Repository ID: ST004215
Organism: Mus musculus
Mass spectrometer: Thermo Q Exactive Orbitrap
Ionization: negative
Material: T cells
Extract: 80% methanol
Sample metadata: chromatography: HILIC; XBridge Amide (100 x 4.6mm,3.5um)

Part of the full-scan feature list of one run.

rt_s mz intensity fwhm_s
172 223.064 9.3e4 7
172 283.110 8.5e4 7
172 614.311 8.4e4 8
172 745.505 8.2e4 7
172 283.137 7.9e4 7
172 325.275 6.5e4 7
172 129.075 3.0e4 10
174 678.300 2.5e5 7
174 671.269 2.4e5 7
174 297.243 1.9e5 7
174 214.072 1.8e5 12
174 758.444 1.6e5 7
174 725.326 1.2e5 7
174 540.271 1.1e5 13
174 628.326 8.6e4 7
174 89.037 5.3e4 20
174 117.078 2.7e4 12
176 273.044 1.6e5 8
176 422.229 9.4e4 7
176 644.321 7.2e4 7
176 89.032 5.6e4 25
176 255.160 4.2e4 7
176 229.098 3.4e4 13
176 120.067 3.2e4 28
177 182.010 4.1e5 10
177 524.276 4.1e5 7
177 273.134 3.8e5 8
177 711.310 2.1e5 7
177 596.335 1.6e5 7
177 225.062 1.5e5 7
177 89.028 1.3e5 17
177 284.081 1.1e5 8
177 282.065 1.0e5 15
177 476.240 7.1e4 7
177 116.078 5.9e4 18
177 556.267 5.8e4 8
179 199.134 2.8e5 7
179 270.025 2.0e5 8
179 239.096 1.9e5 7
179 323.223 1.2e5 7
179 387.097 9.7e4 7
179 530.250 8.1e4 12
181 339.327 5.6e5 8
181 343.170 4.0e5 7
181 380.183 3.3e5 5
181 341.189 3.2e5 7
181 205.160 3.1e5 8
181 320.162 2.7e5 7
181 543.296 2.5e5 7
181 61.988 2.4e5 10
181 367.359 1.9e5 10
181 404.151 1.8e5 12
181 241.181 1.8e5 8
181 490.256 1.7e5 7
181 447.135 1.6e5 7
181 140.035 1.6e5 20
181 474.260 9.4e4 7
181 357.150 9.3e4 13
181 265.075 8.1e4 15
181 211.092 4.9e4 20
182 311.296 5.5e5 7
182 596.527 3.6e5 10
182 416.022 1.3e5 15
182 309.280 1.2e5 8
182 173.082 8.2e4 12
184 572.482 5.1e5 10
184 344.245 4.8e5 7
184 194.082 4.1e5 8
184 505.339 4.1e5 10
184 785.479 3.8e5 10
184 421.246 2.9e5 7
184 205.124 2.9e5 7
184 749.502 2.2e5 7
184 491.324 1.8e5 8
184 415.307 1.7e5 7
184 285.134 1.6e5 18
184 116.076 1.5e5 22
184 745.506 1.5e5 7
184 297.076 1.4e5 8
184 198.088 1.1e5 83
186 316.213 4.8e5 5
186 61.988 4.7e5 7
186 303.233 4.1e5 7
186 299.259 3.0e5 7
186 326.270 2.9e5 8
186 225.150 2.9e5 8
186 240.059 2.3e5 10
186 195.139 2.1e5 17
186 339.291 1.9e5 8
186 221.155 1.8e5 8
186 365.268 1.6e5 7
186 116.068 1.6e5 35
186 287.150 1.4e5 35
186 389.292 1.4e5 10
186 341.270 1.4e5 7
186 379.251 1.3e5 10
186 775.554 1.2e5 8
186 180.067 1.1e5 37
186 353.306 1.0e5 7
186 201.125 6.9e4 50
186 173.101 6.1e4 43
186 171.066 6.0e4 13
187 281.151 5.8e5 7
187 298.239 5.5e5 7
187 177.092 4.7e5 7
187 279.233 4.6e5 8
187 191.108 4.3e5 7
187 337.237 4.0e5 7
187 267.233 3.7e5 8
187 130.051 3.7e5 42
187 151.088 2.8e5 7
187 327.254 2.5e5 8
187 248.080 2.1e5 10
187 241.056 2.0e5 20
187 136.892 1.9e5 10
187 301.218 1.9e5 10
187 251.129 1.9e5 5
187 193.087 1.8e5 27
187 223.028 1.7e5 13
187 179.071 1.7e5 10
187 355.322 1.6e5 10
187 325.275 1.3e5 8
187 221.118 9.4e4 12
187 248.973 8.5e4 50
187 627.523 7.8e4 37
189 301.239 4.2e5 8
189 299.202 4.1e5 7
189 162.077 3.1e5 296
189 255.245 2.8e5 7
189 166.051 2.3e5 7
189 271.228 2.3e5 8
189 267.124 1.6e5 15
189 311.259 1.6e5 8
189 251.201 1.1e5 7
189 193.072 9.9e4 32
189 135.895 7.9e4 10
189 196.073 6.1e4 20
191 255.124 5.3e5 8
191 248.960 4.1e5 7
191 536.149 3.4e5 5
191 226.979 3.4e5 7
191 538.146 2.6e5 7
191 164.891 2.5e5 8
191 199.017 2.5e5 7
191 335.223 2.2e5 8
191 209.155 2.1e5 7
191 194.989 2.0e5 8
191 210.963 1.9e5 8
191 358.224 1.7e5 8
191 264.934 1.6e5 7
191 143.050 1.5e5 7
191 223.170 1.5e5 8
191 108.902 1.3e5 18
191 207.139 1.3e5 22
191 341.306 1.3e5 7
191 319.130 1.3e5 30
191 234.108 9.8e4 70
191 184.073 8.9e4 162
191 126.996 6.2e4 7
192 130.082 5.6e5 75
192 287.223 5.4e5 7
192 281.059 5.3e5 7
192 197.155 4.9e5 12
192 371.060 4.1e5 5
192 120.901 3.7e5 10
192 152.035 3.5e5 7
192 431.171 3.4e5 8
192 475.197 3.3e5 7
192 223.134 3.1e5 10
192 513.091 2.8e5 7
192 299.223 2.7e5 8
192 207.089 9.7e4 224
192 197.118 9.6e4 18
192 625.507 8.1e4 10
192 119.030 8.0e4 37
192 327.291 6.7e4 7
194 486.223 1.9e5 7
194 165.979 1.7e5 8
194 217.119 1.7e5 10
194 163.040 1.6e5 23
194 219.984 1.3e5 7
194 273.207 9.9e4 7
194 313.275 6.5e4 18
196 305.176 3.7e5 10
196 319.228 3.0e5 13
196 192.067 2.5e5 5
196 235.170 1.2e5 7
196 315.145 7.6e4 7
196 177.056 6.7e4 17
196 112.999 5.8e4 33
196 419.229 4.3e4 8
197 169.087 5.2e5 13
197 165.041 4.6e5 7
197 459.166 3.7e5 7
197 283.228 2.9e5 12
197 277.181 1.9e5 8
197 259.191 1.7e5 12
197 130.104 1.5e5 30
197 211.170 1.4e5 17
197 360.239 1.3e5 8
197 165.019 1.2e5 8
197 239.092 1.2e5 7
197 283.155 9.1e4 10
197 238.994 8.4e4 27
197 345.192 7.9e4 13
197 295.228 7.6e4 12
197 156.002 4.1e4 8
199 257.139 4.8e5 8
199 255.197 4.7e5 10
199 437.137 4.2e5 7
199 362.172 3.9e5 7
199 378.167 3.5e5 8
199 273.134 3.1e5 10
199 207.012 3.0e5 7
199 305.189 2.9e5 7
199 444.166 2.2e5 7
199 410.157 1.1e5 8
199 401.161 9.1e4 12
199 563.250 8.7e4 7
199 489.213 8.5e4 10
199 211.098 6.1e4 17
201 285.243 2.8e5 12
201 131.035 2.2e5 80
201 341.161 1.8e5 5
201 229.181 1.4e5 7
201 243.081 8.2e4 48
201 197.082 7.2e4 30
201 129.061 7.1e4 17
201 176.093 7.1e4 22
201 142.975 5.7e4 25
202 150.002 2.8e5 7
202 185.028 2.2e5 10
202 130.128 2.0e5 7
202 116.068 1.8e5 13
202 130.071 1.3e5 40
202 141.056 8.7e4 12
202 405.250 7.9e4 13
202 141.067 7.6e4 28
202 119.031 6.7e4 28
202 225.124 6.4e4 37
202 249.135 4.5e4 17
204 413.218 3.2e5 7
204 283.147 2.9e5 7
204 475.161 1.8e5 8
204 113.061 1.7e5 22
204 289.166 1.6e5 18
204 353.197 1.3e5 7
204 653.538 1.1e5 33
204 99.045 1.1e5 18
204 347.208 1.0e5 18
204 329.233 9.0e4 13
204 301.166 8.4e4 20
204 154.051 5.7e4 7
206 334.141 3.2e5 7
206 185.082 2.7e5 15
206 195.139 2.5e5 8
206 305.161 2.1e5 12
206 257.176 1.8e5 10
206 363.203 1.8e5 12
206 115.004 1.4e5 10
206 231.160 1.3e5 8
206 289.202 1.1e5 8
206 241.108 8.2e4 30
206 317.197 7.7e4 12
206 305.116 7.1e4 7
206 245.103 7.1e4 17
206 259.155 6.5e4 18
206 303.181 6.3e4 27
206 159.103 5.9e4 13
206 127.076 5.0e4 15
206 379.198 4.8e4 7
207 241.181 4.3e5 12
207 267.112 3.6e5 7
207 243.160 3.3e5 7
207 183.139 2.0e5 32
207 89.047 1.5e5 28
207 259.118 1.4e5 10
207 317.161 1.2e5 15
207 512.277 1.2e5 7
207 303.145 1.1e5 22
207 479.286 7.9e4 10
207 225.113 7.9e4 17
207 131.060 7.0e4 29
207 197.808 6.9e4 12
207 183.066 6.9e4 8
207 491.156 6.6e4 12
207 433.151 5.5e4 13
209 277.145 5.7e5 8
209 159.066 4.3e5 12
209 311.223 2.4e5 10
209 255.088 2.0e5 8
209 309.171 1.7e5 12
209 169.123 1.3e5 20
209 375.203 1.2e5 17
209 269.176 9.2e4 25
209 130.098 8.2e4 57
209 129.051 6.6e4 23
209 181.062 6.0e4 13
209 156.998 5.6e4 22
211 453.132 4.9e5 17
211 171.012 4.8e5 7
211 734.538 2.7e5 7
211 257.212 1.9e5 15
211 226.120 1.7e5 129
211 236.078 1.0e5 10
211 201.077 8.5e4 13
212 227.165 5.3e5 13
212 263.092 2.9e5 8
212 249.077 1.8e5 7
212 181.123 1.6e5 10
212 260.112 1.4e5 78
212 291.218 1.2e5 7
212 645.452 1.1e5 7
212 507.187 6.6e4 12
212 195.811 5.6e4 17
212 143.054 4.8e4 10
214 82.954 5.7e5 8
214 449.150 4.2e5 12
214 229.144 3.4e5 10
214 84.952 2.0e5 7
214 233.176 1.6e5 7
214 263.141 1.4e5 8
214 219.087 1.3e5 13
214 280.094 1.2e5 10
214 217.144 1.1e5 10
214 301.202 6.7e4 8
214 96.970 6.6e4 18
214 152.035 5.3e4 12
214 212.137 5.3e4 10
214 159.030 4.8e4 15
214 229.098 4.3e4 15
216 241.072 3.3e5 7
216 197.093 2.6e5 22
216 199.061 1.6e5 12
216 261.134 1.6e5 12
216 237.150 1.4e5 15
216 673.485 9.8e4 8
216 164.035 7.4e4 103
216 305.197 7.0e4 17
216 124.002 6.5e4 70
216 93.009 6.4e4 15
216 227.092 5.6e4 8
216 129.052 5.1e4 12
216 120.901 4.4e4 7
216 119.070 4.4e4 13
217 866.597 4.0e5 7
217 243.196 3.1e5 7
217 313.238 3.0e5 18
217 267.160 3.0e5 8
217 239.165 2.3e5 13
217 255.160 1.5e5 17
217 89.996 1.0e5 27
217 275.150 7.0e4 15
217 706.639 6.8e4 15
217 211.109 5.6e4 18
217 596.527 5.5e4 12
219 840.583 3.8e5 8
219 177.092 3.0e5 13
219 868.613 2.8e5 8
219 299.106 2.7e5 7
219 283.191 1.6e5 20
219 323.150 1.2e5 8
219 301.103 8.3e4 7
219 115.051 6.5e4 30
219 165.067 6.0e4 13
219 249.170 5.6e4 7
219 89.044 4.8e4 12
219 203.093 4.4e4 7
221 143.071 3.6e5 10
221 842.597 3.3e5 7
221 239.032 2.7e5 7
221 772.533 9.3e4 7
221 69.009 9.0e4 42
221 293.125 7.5e4 72
222 774.549 2.2e5 8
222 229.181 1.4e5 17
222 175.076 1.3e5 10
222 830.631 9.8e4 8
222 832.610 6.7e4 7
224 804.617 4.4e5 10
224 289.121 2.7e5 7
224 776.588 1.9e5 7
224 801.582 1.8e5 7
224 116.068 1.6e5 20
224 804.580 1.5e5 7
224 414.213 1.3e5 7
224 211.092 5.4e4 13
226 353.049 5.7e5 8
226 750.549 4.6e5 8
226 110.976 3.9e5 7
226 316.140 3.6e5 7
226 738.511 2.9e5 7
226 762.536 2.5e5 7
226 178.051 3.7e4 8
227 128.933 5.1e5 7
227 199.134 4.8e5 20
227 700.533 4.4e5 8
227 285.090 3.7e5 10
227 742.542 3.5e5 7
227 736.518 2.2e5 5
